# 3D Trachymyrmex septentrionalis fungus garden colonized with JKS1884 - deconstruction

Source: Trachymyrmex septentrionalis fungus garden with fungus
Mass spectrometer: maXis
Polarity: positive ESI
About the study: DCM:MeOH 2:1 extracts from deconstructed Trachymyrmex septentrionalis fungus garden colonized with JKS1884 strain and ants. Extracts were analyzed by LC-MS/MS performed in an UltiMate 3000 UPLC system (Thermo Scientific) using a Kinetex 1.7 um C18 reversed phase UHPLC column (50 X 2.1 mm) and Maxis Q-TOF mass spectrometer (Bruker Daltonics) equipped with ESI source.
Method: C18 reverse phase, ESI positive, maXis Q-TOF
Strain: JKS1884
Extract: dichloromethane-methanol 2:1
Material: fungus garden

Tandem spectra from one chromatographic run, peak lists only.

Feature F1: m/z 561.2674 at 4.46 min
mz 131.0863 abund 14
mz 175.0753 abund 22
mz 178.0530 abund 23
mz 199.1131 abund 23
mz 203.0691 abund 99
mz 204.0711 abund 12
mz 214.1179 abund 13
mz 217.1205 abund 44
mz 221.0814 abund 50
mz 227.1066 abund 27
mz 234.1126 abund 78
mz 235.1224 abund 16
mz 245.1181 abund 100
mz 263.1273 abund 28

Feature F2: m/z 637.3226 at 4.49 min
mz 116.0680 abund 4
mz 135.1202 abund 4
mz 167.0819 abund 4
mz 229.1567 abund 6
mz 240.1633 abund 4
mz 245.1156 abund 7
mz 259.0816 abund 4
mz 268.0964 abund 100
mz 269.1006 abund 18
mz 296.0909 abund 79
mz 297.0964 abund 21
mz 375.2131 abund 5
mz 409.1743 abund 5
mz 602.0264 abund 11

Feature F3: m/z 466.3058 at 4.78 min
mz 126.0895 abund 5
mz 162.1270 abund 4
mz 178.1591 abund 6
mz 190.1579 abund 13
mz 202.1594 abund 9
mz 228.1011 abund 3
mz 407.2668 abund 3
mz 417.2527 abund 88
mz 418.2573 abund 30
mz 419.2561 abund 5
mz 435.2628 abund 100
mz 436.2643 abund 25
mz 437.2625 abund 4
mz 466.3063 abund 33

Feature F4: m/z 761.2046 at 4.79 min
mz 178.0625 abund 100
mz 179.0665 abund 11
mz 194.0851 abund 6
mz 205.0614 abund 8
mz 217.1209 abund 12
mz 231.0149 abund 64
mz 232.0172 abund 8
mz 248.0547 abund 8
mz 251.0661 abund 47
mz 263.1017 abund 14
mz 341.1147 abund 9
mz 388.1259 abund 7
mz 531.1951 abund 17
mz 668.2607 abund 17

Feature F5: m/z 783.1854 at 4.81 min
mz 123.0417 abund 10
mz 205.0190 abund 20
mz 273.0493 abund 11
mz 303.1185 abund 100
mz 304.1155 abund 14
mz 313.0803 abund 19
mz 371.1432 abund 18
mz 409.1066 abund 10
mz 427.1318 abund 28
mz 503.0563 abund 12
mz 553.1792 abund 71
mz 554.1762 abund 17
mz 647.2474 abund 11
mz 783.1832 abund 76

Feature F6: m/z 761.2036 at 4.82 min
mz 178.0626 abund 100
mz 179.0658 abund 11
mz 205.0582 abund 11
mz 217.1232 abund 13
mz 231.0137 abund 66
mz 248.0620 abund 8
mz 251.0660 abund 39
mz 262.0959 abund 12
mz 263.1022 abund 16
mz 341.1128 abund 9
mz 388.1248 abund 11
mz 503.2005 abund 9
mz 531.1981 abund 16
mz 668.2553 abund 17

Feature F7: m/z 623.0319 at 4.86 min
mz 289.9423 abund 7
mz 331.9527 abund 11
mz 351.9581 abund 9
mz 393.9704 abund 23
mz 413.9762 abund 15
mz 415.9720 abund 16
mz 455.9872 abund 19
mz 457.9829 abund 7
mz 475.9934 abund 24
mz 477.9892 abund 43
mz 540.0049 abund 100
mz 541.0074 abund 12
mz 558.0161 abund 33
mz 623.0311 abund 94

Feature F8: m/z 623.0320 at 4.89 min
mz 289.9436 abund 6
mz 331.9530 abund 13
mz 351.9590 abund 7
mz 393.9716 abund 25
mz 413.9766 abund 16
mz 415.9720 abund 14
mz 455.9867 abund 23
mz 457.9840 abund 7
mz 475.9932 abund 27
mz 477.9885 abund 42
mz 540.0048 abund 100
mz 541.0071 abund 12
mz 558.0166 abund 35
mz 623.0324 abund 99

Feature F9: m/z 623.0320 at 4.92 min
mz 289.9417 abund 5
mz 331.9526 abund 12
mz 351.9603 abund 7
mz 393.9687 abund 19
mz 413.9763 abund 11
mz 415.9732 abund 11
mz 455.9874 abund 19
mz 457.9828 abund 7
mz 475.9936 abund 20
mz 477.9887 abund 34
mz 540.0062 abund 93
mz 541.0110 abund 11
mz 558.0153 abund 31
mz 623.0314 abund 100

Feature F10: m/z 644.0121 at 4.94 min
mz 147.0435 abund 20
mz 159.0420 abund 25
mz 179.0701 abund 6
mz 201.0565 abund 7
mz 289.1040 abund 26
mz 367.1349 abund 4
mz 380.1244 abund 18
mz 381.1310 abund 100
mz 382.1330 abund 8
mz 508.1905 abund 4
mz 565.2286 abund 5
mz 602.0224 abund 6
mz 622.0333 abund 8
mz 644.0154 abund 16

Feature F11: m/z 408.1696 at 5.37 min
mz 121.0299 abund 32
mz 149.0604 abund 100
mz 150.0647 abund 9
mz 167.0705 abund 9
mz 195.0996 abund 5
mz 217.0853 abund 11
mz 241.0377 abund 7
mz 259.0482 abund 46
mz 260.0509 abund 5
mz 277.0612 abund 5
mz 287.0807 abund 20
mz 297.1014 abund 13
mz 315.1108 abund 56
mz 316.1143 abund 8

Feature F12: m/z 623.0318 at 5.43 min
mz 289.9439 abund 8
mz 331.9521 abund 13
mz 351.9588 abund 10
mz 393.9701 abund 24
mz 413.9756 abund 16
mz 415.9732 abund 16
mz 455.9868 abund 21
mz 457.9816 abund 6
mz 475.9923 abund 26
mz 477.9897 abund 42
mz 540.0061 abund 100
mz 541.0073 abund 15
mz 558.0161 abund 34
mz 623.0311 abund 90
